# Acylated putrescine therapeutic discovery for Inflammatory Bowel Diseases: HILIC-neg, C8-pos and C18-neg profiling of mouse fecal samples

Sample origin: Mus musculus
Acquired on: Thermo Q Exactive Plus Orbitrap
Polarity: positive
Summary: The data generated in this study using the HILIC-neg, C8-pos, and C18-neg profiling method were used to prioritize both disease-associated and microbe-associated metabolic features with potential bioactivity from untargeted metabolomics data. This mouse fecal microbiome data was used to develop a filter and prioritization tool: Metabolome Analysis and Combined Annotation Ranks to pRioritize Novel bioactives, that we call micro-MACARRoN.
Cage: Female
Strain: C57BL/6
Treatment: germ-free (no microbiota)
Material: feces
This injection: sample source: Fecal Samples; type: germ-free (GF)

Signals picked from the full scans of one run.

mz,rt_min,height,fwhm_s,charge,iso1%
360.324,8.96,2.2e6,15,-,-
786.601,8.98,8.6e7,4,1,50
808.583,8.98,1.1e7,3,1,47
744.554,8.98,5.4e6,4,1,46
718.575,8.98,1.5e6,4,1,40
832.583,8.99,3.5e6,3,1,50
810.601,9.00,3.2e7,3,1,50
768.555,9.00,6.1e6,3,1,50
631.470,9.02,2.8e6,5,1,40
575.503,9.02,1.5e6,4,1,40
313.274,9.02,1.7e6,5,1,23
615.496,9.03,3.1e7,5,1,41
610.541,9.03,3.3e7,4,1,42
624.556,9.03,5.1e6,4,1,43
617.503,9.04,2.9e6,5,-,-
746.606,9.10,4.0e6,5,1,47
615.440,9.10,2.0e6,3,1,42
593.457,9.11,4.3e6,4,1,43
744.591,9.11,4.1e6,4,1,44
553.460,9.12,1.8e6,3,1,39
548.504,9.12,1.3e7,4,1,37
840.654,9.12,5.4e6,3,1,50
702.544,9.12,5.2e6,4,1,44
762.601,9.12,4.0e6,3,1,42
562.520,9.12,2.5e6,3,1,40
812.617,9.13,8.6e6,4,1,52
818.672,9.13,4.6e6,4,1,50
636.557,9.15,6.2e7,3,1,42
641.512,9.15,3.6e7,5,1,44
650.572,9.15,6.8e6,4,1,41
657.486,9.15,2.6e6,5,1,47
601.519,9.15,2.0e6,4,1,51
638.563,9.16,6.3e6,3,1,17
663.454,9.17,6.3e7,4,1,47
680.481,9.17,2.9e7,4,1,46
694.496,9.17,1.1e7,4,1,47
721.507,9.17,4.3e6,4,1,56
551.504,9.17,2.9e6,5,1,36
685.436,9.17,5.0e6,5,1,49
586.541,9.19,6.3e6,4,1,38
